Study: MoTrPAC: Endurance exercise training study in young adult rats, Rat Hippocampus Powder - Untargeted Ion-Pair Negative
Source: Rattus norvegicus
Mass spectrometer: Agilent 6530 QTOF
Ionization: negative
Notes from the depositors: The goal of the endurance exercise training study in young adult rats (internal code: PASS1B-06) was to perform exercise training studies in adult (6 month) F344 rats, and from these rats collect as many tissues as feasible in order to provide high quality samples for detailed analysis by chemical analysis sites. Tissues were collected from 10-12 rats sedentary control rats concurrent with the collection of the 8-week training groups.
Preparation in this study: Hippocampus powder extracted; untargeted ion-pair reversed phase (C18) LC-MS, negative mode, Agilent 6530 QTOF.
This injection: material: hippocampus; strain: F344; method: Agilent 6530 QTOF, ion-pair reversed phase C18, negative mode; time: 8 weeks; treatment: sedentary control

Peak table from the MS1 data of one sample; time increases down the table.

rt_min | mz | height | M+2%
1.66 | 644.987 | 1.2e3 | -
1.66 | 964.975 | 1.0e3 | -
1.68 | 1068.042 | 2.0e3 | -
1.68 | 607.033 | 1.8e3 | -
1.68 | 786.004 | 1.6e3 | -
1.68 | 770.033 | 1.4e3 | -
1.68 | 1132.069 | 1.0e3 | -
1.68 | 801.974 | 1.0e3 | -
1.68 | 1127.972 | 9.8e2 | -
1.70 | 1164.000 | 1.0e3 | -
1.71 | 807.986 | 1.2e3 | -
1.73 | 124.008 | 3.0e3 | -
1.73 | 173.010 | 1.4e3 | -
1.73 | 145.062 | 1.1e3 | -
1.75 | 243.063 | 2.2e3 | -
1.75 | 111.021 | 1.6e3 | -
1.75 | 1038.946 | 1.1e3 | -
1.75 | 401.985 | 1.1e3 | -
1.76 | 645.999 | 1.1e3 | -
1.80 | 148.044 | 2.2e3 | -
1.80 | 1040.037 | 1.5e3 | -
1.80 | 469.032 | 1.4e3 | -
1.80 | 565.992 | 1.2e3 | -
1.80 | 375.135 | 1.2e3 | -
1.80 | 1033.986 | 1.2e3 | -
1.80 | 194.906 | 1.1e3 | -
1.81 | 230.047 | 2.5e3 | -
1.81 | 470.039 | 1.5e3 | -
1.81 | 233.023 | 1.3e3 | -
1.81 | 491.016 | 1.2e3 | -
1.81 | 395.063 | 1.2e3 | -
1.83 | 388.036 | 2.2e3 | -
1.83 | 234.976 | 1.1e3 | -
1.83 | 563.997 | 1.0e3 | -
1.85 | 488.008 | 1.5e3 | -
1.85 | 61.989 | 1.0e3 | -
1.85 | 477.064 | 1.0e3 | -
1.85 | 572.014 | 9.9e2 | -
1.86 | 141.017 | 3.1e3 | -
1.86 | 217.004 | 3.0e3 | -
1.86 | 143.992 | 1.6e3 | -
1.86 | 222.081 | 1.1e3 | -
1.86 | 387.028 | 9.9e2 | -
1.88 | 574.947 | 1.2e3 | -
1.90 | 478.989 | 1.4e3 | -
1.90 | 158.939 | 1.4e3 | -
1.90 | 562.988 | 1.4e3 | -
1.90 | 656.953 | 1.0e3 | -
1.91 | 381.010 | 2.5e3 | -
1.91 | 474.969 | 1.9e3 | -
1.91 | 482.981 | 1.5e3 | -
1.91 | 398.982 | 1.2e3 | -
1.93 | 516.962 | 1.4e3 | -
1.93 | 456.996 | 1.3e3 | -
1.93 | 374.994 | 1.3e3 | -
1.93 | 146.966 | 1.2e3 | -
1.95 | 299.007 | 1.6e3 | -
1.95 | 676.935 | 1.2e3 | -
1.96 | 982.020 | 1.8e3 | -
1.96 | 662.987 | 1.2e3 | -
1.98 | 654.963 | 1.2e3 | -
1.98 | 672.941 | 1.1e3 | -
2.00 | 234.958 | 2.5e3 | -
2.00 | 498.982 | 1.7e3 | -
2.00 | 496.978 | 1.7e3 | -
2.00 | 494.996 | 1.3e3 | -
2.00 | 674.939 | 1.2e3 | -
2.00 | 375.021 | 1.2e3 | -
2.01 | 397.006 | 3.0e3 | -
2.01 | 463.014 | 2.5e3 | -
2.01 | 556.972 | 2.5e3 | -
2.01 | 480.985 | 2.0e3 | -
2.01 | 592.941 | 1.7e3 | -
2.01 | 561.007 | 1.5e3 | -
2.01 | 574.958 | 1.5e3 | -
2.01 | 220.009 | 1.4e3 | -
2.01 | 545.015 | 1.3e3 | -
2.01 | 508.940 | 1.3e3 | -
2.01 | 598.962 | 1.2e3 | -
2.01 | 644.988 | 1.1e3 | -
2.01 | 566.981 | 1.1e3 | -
2.01 | 578.974 | 1.1e3 | -
2.01 | 643.000 | 1.0e3 | -
2.03 | 293.052 | 2.3e3 | -
2.03 | 572.967 | 1.7e3 | -
2.03 | 490.972 | 1.6e3 | -
2.03 | 250.973 | 1.5e3 | -
2.03 | 321.020 | 1.4e3 | -
2.03 | 505.001 | 1.1e3 | -
2.05 | 479.008 | 2.4e3 | -
2.05 | 539.010 | 2.0e3 | -
2.05 | 414.977 | 1.8e3 | -
2.05 | 554.991 | 1.3e3 | -
2.05 | 632.961 | 1.0e3 | -
2.06 | 539.002 | 1.6e3 | -
2.06 | 621.000 | 1.4e3 | -
2.06 | 1033.990 | 1.2e3 | -
2.06 | 574.990 | 1.0e3 | -
2.08 | 638.974 | 1.8e3 | -
2.08 | 580.985 | 1.3e3 | -
2.08 | 627.019 | 1.0e3 | -
2.08 | 476.966 | 1.0e3 | -
2.10 | 234.974 | 1.4e3 | -
2.13 | 420.058 | 1.5e3 | -
2.16 | 491.134 | 2.0e3 | -
2.16 | 152.030 | 1.2e3 | -
2.18 | 180.067 | 3.0e3 | -
2.18 | 333.143 | 2.4e3 | -
2.18 | 982.023 | 1.5e3 | -
2.18 | 497.151 | 1.4e3 | -
2.18 | 552.054 | 1.4e3 | -
2.18 | 415.149 | 1.4e3 | -
2.18 | 694.206 | 1.1e3 | -
2.18 | 405.103 | 1.1e3 | -
2.20 | 325.042 | 1.5e3 | -
2.20 | 486.221 | 1.5e3 | -
2.20 | 250.951 | 1.4e3 | -
2.20 | 289.185 | 1.2e3 | -
2.20 | 442.041 | 1.1e3 | -
2.21 | 409.129 | 1.9e3 | -
2.21 | 562.207 | 1.8e3 | -
2.21 | 568.225 | 1.8e3 | -
2.21 | 480.203 | 1.6e3 | -
2.21 | 464.037 | 9.8e2 | -
2.23 | 236.004 | 1.6e3 | -
2.23 | 554.055 | 1.3e3 | -
2.23 | 546.044 | 1.2e3 | -
2.23 | 573.132 | 1.1e3 | -
2.23 | 536.207 | 1.0e3 | -
2.25 | 540.105 | 1.3e3 | -
2.25 | 716.068 | 1.2e3 | -
2.28 | 1040.043 | 1.4e3 | -
2.28 | 474.967 | 1.3e3 | -
2.28 | 634.060 | 1.2e3 | -
2.28 | 299.006 | 1.0e3 | -
2.28 | 703.131 | 9.8e2 | -
2.30 | 630.034 | 1.0e3 | -
2.31 | 424.137 | 2.3e3 | -
2.31 | 529.176 | 2.2e3 | -
2.31 | 699.114 | 2.1e3 | -
2.31 | 212.091 | 2.0e3 | -
2.31 | 605.159 | 1.9e3 | -
2.31 | 610.069 | 1.7e3 | -
2.31 | 546.039 | 1.6e3 | -
2.31 | 781.117 | 1.2e3 | -
2.33 | 370.080 | 2.5e3 | -
2.33 | 470.056 | 2.0e3 | -
2.33 | 288.077 | 2.0e3 | -
2.33 | 687.162 | 1.5e3 | -
2.33 | 215.065 | 1.3e3 | -
2.33 | 124.008 | 1.2e3 | -
2.35 | 99.926 | 2.8e3 | -
2.35 | 417.069 | 1.4e3 | -
2.35 | 446.066 | 1.4e3 | -
2.35 | 696.202 | 1.3e3 | -
2.35 | 770.185 | 1.1e3 | -
2.35 | 713.219 | 1.0e3 | -
2.35 | 493.108 | 9.9e2 | -
2.36 | 643.174 | 3.3e3 | 56
2.36 | 558.164 | 3.3e3 | -
2.36 | 600.249 | 3.1e3 | -
2.36 | 459.127 | 2.4e3 | -
2.36 | 555.236 | 2.3e3 | -
2.36 | 612.202 | 2.3e3 | -
2.36 | 665.303 | 2.3e3 | -
2.36 | 448.195 | 2.1e3 | -
2.36 | 536.219 | 2.0e3 | -
2.36 | 855.369 | 1.8e3 | -
2.36 | 617.116 | 1.7e3 | -
2.36 | 543.125 | 1.6e3 | -
2.36 | 694.207 | 1.6e3 | -
2.36 | 490.100 | 1.6e3 | -
2.36 | 595.338 | 1.5e3 | -
2.36 | 611.176 | 1.5e3 | -
2.36 | 132.924 | 1.4e3 | -
2.36 | 807.178 | 1.4e3 | -
2.36 | 517.139 | 1.4e3 | -
2.36 | 412.112 | 1.4e3 | -
2.36 | 705.133 | 1.4e3 | -
2.36 | 753.326 | 1.3e3 | -
2.36 | 453.194 | 1.2e3 | -
2.36 | 371.188 | 1.2e3 | -
2.36 | 707.204 | 1.2e3 | -
2.36 | 700.224 | 1.2e3 | -
2.36 | 539.126 | 1.2e3 | -
2.36 | 592.124 | 1.1e3 | -
2.36 | 576.157 | 1.1e3 | -
2.36 | 532.195 | 1.0e3 | -
2.36 | 677.246 | 1.0e3 | -
2.36 | 388.053 | 1.0e3 | -
2.38 | 518.246 | 4.5e3 | -
2.38 | 359.150 | 4.1e3 | -
2.38 | 702.294 | 3.4e3 | -
2.38 | 402.160 | 3.4e3 | -
2.38 | 130.088 | 3.2e3 | -
2.38 | 589.319 | 3.1e3 | -
2.38 | 567.192 | 3.0e3 | -
2.38 | 447.172 | 2.9e3 | -
2.38 | 289.184 | 2.9e3 | -
2.38 | 530.199 | 2.6e3 | -
